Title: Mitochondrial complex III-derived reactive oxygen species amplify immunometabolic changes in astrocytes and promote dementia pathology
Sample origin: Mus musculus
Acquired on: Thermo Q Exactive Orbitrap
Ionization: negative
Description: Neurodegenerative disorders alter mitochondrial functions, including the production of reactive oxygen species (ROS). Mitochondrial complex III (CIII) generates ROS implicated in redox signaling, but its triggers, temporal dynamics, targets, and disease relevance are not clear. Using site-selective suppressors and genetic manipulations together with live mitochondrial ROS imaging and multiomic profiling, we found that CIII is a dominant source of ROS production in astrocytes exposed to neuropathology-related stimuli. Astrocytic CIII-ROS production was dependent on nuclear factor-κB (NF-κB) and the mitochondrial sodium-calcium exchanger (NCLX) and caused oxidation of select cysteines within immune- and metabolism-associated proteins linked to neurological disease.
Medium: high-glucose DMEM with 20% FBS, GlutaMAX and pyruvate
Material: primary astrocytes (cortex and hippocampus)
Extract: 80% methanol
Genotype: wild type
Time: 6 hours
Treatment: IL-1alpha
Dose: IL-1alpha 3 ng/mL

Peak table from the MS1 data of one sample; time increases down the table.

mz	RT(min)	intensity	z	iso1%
118.030	9.65	2.9e4	-	-
244.056	9.67	6.0e4	-	-
135.945	9.67	2.8e4	-	-
337.054	9.67	2.6e4	-	-
179.064	9.69	9.4e4	-	-
95.976	9.69	6.0e4	-	-
540.131	9.69	5.3e4	-	-
427.125	9.69	4.3e4	-	-
462.096	9.69	3.9e4	-	-
188.056	9.69	3.5e4	-	-
150.019	9.69	3.5e4	-	-
134.025	9.69	3.2e4	-	-
199.097	9.69	2.6e4	-	-
187.097	9.71	1.4e5	-	-
463.093	9.71	1.2e5	1	27
391.021	9.71	1.1e5	-	-
211.039	9.71	9.1e4	-	-
344.102	9.71	8.5e4	-	-
282.033	9.71	6.6e4	-	-
156.001	9.71	5.9e4	-	-
78.959	9.71	4.4e4	-	-
133.052	9.71	4.3e4	-	-
119.039	9.71	4.3e4	-	-
276.039	9.71	3.3e4	-	-
136.015	9.71	3.1e4	-	-
480.108	9.71	2.7e4	-	-
135.045	9.73	4.0e5	1	14
458.128	9.73	3.6e5	1	29
274.177	9.73	6.7e4	-	-
132.066	9.73	5.8e4	-	-
348.087	9.73	5.4e4	-	-
480.123	9.73	4.7e4	-	-
156.998	9.73	4.5e4	-	-
215.115	9.73	2.5e4	-	-
91.030	9.73	2.5e4	-	-
139.984	9.75	3.9e5	-	-
88.040	9.75	3.3e5	-	-
253.009	9.75	1.0e5	-	-
125.044	9.75	7.4e4	-	-
293.068	9.75	5.7e4	-	-
217.019	9.75	5.4e4	-	-
454.240	9.75	5.2e4	-	-
227.103	9.75	4.6e4	-	-
360.087	9.75	4.2e4	-	-
142.026	9.75	3.7e4	-	-
119.031	9.75	3.4e4	-	-
156.005	9.75	3.1e4	-	-
397.115	9.75	2.6e4	-	-
148.044	9.77	1.7e5	-	-
319.091	9.77	1.6e5	-	-
179.049	9.77	1.3e5	-	-
236.971	9.77	1.2e5	-	-
203.082	9.77	1.2e5	-	-
218.103	9.77	1.1e5	-	-
346.055	9.77	7.5e4	-	-
549.173	9.77	6.8e4	-	-
217.119	9.77	6.6e4	-	-
167.035	9.77	6.6e4	-	-
215.019	9.77	6.3e4	-	-
374.075	9.77	6.1e4	-	-
78.959	9.77	5.7e4	-	-
217.021	9.77	5.6e4	-	-
161.036	9.77	4.8e4	-	-
214.949	9.77	3.6e4	-	-
168.066	9.77	3.4e4	-	-
268.067	9.77	3.2e4	-	-
186.077	9.77	2.6e4	-	-
156.912	9.79	1.5e5	-	-
753.283	9.79	1.5e5	1	38
285.082	9.79	1.2e5	-	-
203.103	9.79	1.1e5	-	-
158.910	9.79	8.8e4	-	-
104.035	9.79	7.0e4	-	-
149.024	9.79	6.0e4	-	-
119.030	9.79	5.3e4	-	-
381.187	9.79	4.8e4	-	-
135.031	9.79	3.6e4	-	-
162.031	9.79	3.4e4	-	-
715.229	9.79	3.4e4	-	-
226.065	9.79	3.2e4	-	-
120.035	9.79	2.5e4	-	-
573.219	9.81	3.7e5	-	-
496.179	9.81	2.5e5	1	20
359.119	9.81	2.4e5	-	-
436.158	9.81	2.1e5	1	15
316.135	9.81	1.4e5	-	-
316.131	9.81	1.3e5	-	-
211.083	9.81	1.2e5	-	-
244.084	9.81	6.9e4	-	-
830.321	9.81	5.7e4	-	-
655.222	9.81	5.5e4	-	-
311.098	9.81	4.9e4	-	-
155.021	9.81	3.8e4	-	-
192.033	9.81	3.4e4	-	-
414.093	9.81	3.1e4	-	-
165.019	9.83	7.3e4	-	-
316.141	9.83	5.3e4	-	-
163.061	9.83	4.1e4	-	-
611.174	9.83	3.9e4	-	-
349.161	9.83	3.8e4	-	-
223.071	9.83	3.8e4	-	-
231.006	9.83	3.5e4	-	-
181.050	9.83	3.4e4	-	-
145.087	9.83	3.3e4	-	-
187.061	9.83	2.8e4	-	-
145.025	9.83	2.6e4	-	-
212.023	9.85	2.9e5	-	-
145.062	9.85	1.6e5	-	-
220.082	9.85	5.9e4	-	-
428.108	9.85	4.8e4	-	-
132.868	9.85	4.3e4	-	-
341.119	9.85	4.2e4	-	-
239.115	9.85	4.2e4	-	-
169.098	9.85	4.2e4	-	-
239.140	9.85	3.6e4	-	-
188.093	9.85	3.4e4	-	-
371.118	9.85	3.0e4	-	-
185.056	9.85	2.9e4	-	-
284.098	9.85	2.8e4	-	-
189.088	9.87	2.4e5	-	-
171.006	9.87	2.3e5	-	-
291.027	9.87	1.4e5	-	-
318.095	9.87	1.2e5	-	-
346.126	9.87	9.3e4	-	-
161.056	9.87	8.9e4	-	-
141.980	9.87	8.1e4	-	-
574.222	9.87	8.0e4	-	-
360.131	9.87	6.8e4	-	-
644.267	9.87	6.7e4	-	-
179.035	9.87	6.4e4	-	-
312.130	9.87	5.9e4	-	-
79.031	9.87	5.8e4	-	-
417.187	9.87	5.7e4	-	-
328.116	9.87	5.5e4	-	-
215.092	9.87	5.1e4	-	-
212.053	9.87	4.7e4	-	-
328.107	9.87	4.6e4	-	-
267.072	9.87	4.4e4	-	-
190.072	9.87	3.8e4	-	-
166.054	9.87	3.7e4	-	-
197.045	9.87	3.6e4	-	-
257.043	9.87	3.6e4	-	-
355.075	9.87	3.2e4	-	-
171.077	9.87	3.1e4	-	-
183.041	9.87	3.1e4	-	-
173.045	9.87	3.1e4	-	-
155.035	9.87	3.1e4	-	-
159.041	9.87	2.7e4	-	-
262.093	9.87	2.5e4	-	-
469.167	9.89	5.4e4	-	-
140.072	9.89	3.7e4	-	-
151.026	9.91	7.7e4	-	-
91.030	9.91	2.6e4	-	-
146.046	9.93	3.8e5	-	-
131.046	9.93	3.5e5	-	-
245.114	9.93	2.9e5	-	-
132.030	9.93	2.7e5	-	-
234.975	9.93	2.4e5	-	-
311.129	9.93	2.3e5	-	-
311.109	9.93	1.8e5	-	-
323.028	9.93	1.2e5	-	-
145.098	9.93	1.1e5	-	-
173.104	9.93	9.8e4	-	-
162.041	9.93	9.0e4	-	-
272.073	9.93	7.8e4	-	-
290.088	9.93	5.6e4	-	-
166.062	9.93	5.3e4	-	-
145.039	9.93	4.4e4	-	-
174.040	9.93	4.3e4	-	-
283.068	9.93	3.6e4	-	-
92.025	9.93	3.6e4	-	-
370.112	9.93	3.5e4	-	-
397.115	9.93	2.8e4	-	-
122.072	9.95	5.7e4	-	-
212.065	9.97	2.1e5	-	-
283.113	9.97	1.1e5	-	-
89.028	9.97	5.7e4	-	-
517.164	9.97	3.2e4	-	-
342.119	9.97	2.8e4	-	-
188.020	9.99	4.3e4	-	-
181.025	9.99	3.2e4	-	-
110.036	9.99	3.1e4	-	-
247.059	9.99	3.0e4	-	-
179.067	10.01	5.5e4	-	-
250.021	10.01	5.0e4	-	-
375.153	10.03	2.9e5	1	10
322.082	10.03	1.8e5	-	-
154.055	10.03	1.4e5	-	-
411.164	10.03	1.4e5	-	-
127.051	10.03	1.2e5	-	-
271.102	10.03	1.2e5	-	-
345.142	10.03	7.2e4	-	-
202.083	10.03	6.5e4	-	-
288.055	10.03	6.0e4	-	-
259.004	10.03	5.0e4	-	-
200.067	10.03	4.1e4	-	-
307.113	10.05	1.3e5	-	-
99.045	10.05	1.1e5	-	-
336.130	10.05	6.4e4	-	-
189.077	10.05	5.7e4	-	-
